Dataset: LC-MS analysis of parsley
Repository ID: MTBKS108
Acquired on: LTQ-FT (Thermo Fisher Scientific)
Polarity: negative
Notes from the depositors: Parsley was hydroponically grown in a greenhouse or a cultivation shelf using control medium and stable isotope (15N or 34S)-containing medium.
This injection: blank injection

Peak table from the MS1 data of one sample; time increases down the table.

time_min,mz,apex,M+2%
103.89,597.4748,2.3e3,-
103.89,259.1190,2.1e3,-
103.89,569.4072,1.4e3,-
103.93,980.9393,3.0e3,-
103.93,470.2618,2.8e3,-
103.93,637.4693,2.7e3,-
103.93,520.0919,2.3e3,-
103.93,623.4901,2.3e3,-
103.93,515.3001,2.1e3,-
103.93,833.5352,1.8e3,-
103.93,744.4929,1.7e3,-
103.97,567.3032,1.7e3,-
103.97,455.2683,1.7e3,-
103.97,679.3211,1.3e3,-
104.02,649.6146,3.0e3,-
104.02,777.4676,2.8e3,-
104.02,693.6039,2.8e3,-
104.02,753.5796,2.7e3,-
104.02,440.3831,2.4e3,-
104.02,1117.7562,2.4e3,-
104.02,465.4319,2.3e3,-
104.02,511.2764,1.9e3,-
104.02,763.6822,1.5e3,-
104.06,482.4283,3.0e3,-
104.06,763.5912,3.0e3,-
104.06,449.3132,2.9e3,-
104.06,518.9655,2.6e3,-
104.06,373.1873,2.1e3,-
104.06,551.3449,2.1e3,-
104.06,678.6129,1.8e3,-
104.10,613.8653,3.1e3,-
104.10,513.4166,2.7e3,-
104.10,521.2599,2.5e3,-
104.10,381.0313,2.5e3,-
104.10,745.5448,2.4e3,-
104.10,817.5139,2.3e3,-
104.10,523.2769,2.2e3,-
104.10,960.9689,2.1e3,-
104.10,448.5423,1.9e3,-
104.10,1144.9315,1.7e3,-
104.14,971.8330,3.2e3,-
104.14,591.5725,2.5e3,-
104.14,679.6243,1.7e3,-
104.18,677.6095,2.9e3,-
104.18,613.3961,2.3e3,-
104.23,677.5323,2.9e3,-
104.23,639.4851,2.9e3,-
104.23,424.9909,2.8e3,-
104.23,509.3854,2.7e3,-
104.23,381.0264,2.6e3,-
104.23,459.3699,2.5e3,-
104.23,389.1821,2.2e3,-
104.23,756.5684,1.7e3,-
104.23,663.5947,1.6e3,-
104.27,511.4377,3.0e3,-
104.27,595.5312,2.8e3,-
104.27,356.4454,2.2e3,-
104.27,750.9944,2.0e3,-
104.31,537.4527,2.8e3,-
104.31,535.2767,2.5e3,-
104.31,721.6355,2.4e3,-
104.31,541.4120,2.2e3,-
104.31,679.5188,2.2e3,-
104.31,521.0950,2.1e3,-
104.31,581.4799,2.0e3,-
104.31,485.2834,1.8e3,-
104.31,405.2868,1.8e3,-
104.35,1352.0621,3.0e3,-
104.35,579.3032,2.5e3,-
104.35,705.6405,2.1e3,-
104.35,621.5828,2.0e3,-
104.35,563.3081,1.8e3,-
104.35,311.1686,1.8e3,-
104.35,395.4548,1.7e3,-
104.35,753.6262,1.5e3,-
104.39,521.3332,3.1e3,-
104.39,716.6134,2.8e3,-
104.39,357.1925,2.5e3,-
104.39,745.9574,2.4e3,-
104.39,507.4788,2.2e3,-
104.39,651.5217,2.2e3,-
104.39,1083.8261,1.9e3,-
104.39,739.5369,1.8e3,-
104.39,513.2387,1.8e3,-
104.44,581.4433,3.0e3,-
104.44,493.3903,3.0e3,-
104.44,481.7816,2.4e3,-
104.44,1045.9358,2.4e3,-
104.44,611.4532,2.3e3,-
104.44,409.2376,2.3e3,-
104.44,612.9711,2.2e3,-
104.44,391.1978,1.8e3,-
104.44,373.1870,1.7e3,-
104.48,381.0197,2.5e3,-
104.48,505.2661,2.4e3,-
104.48,563.5052,2.3e3,-
104.48,688.5640,2.0e3,-
104.48,387.2031,1.9e3,-
104.48,496.3510,1.5e3,-
104.52,637.5421,2.6e3,-
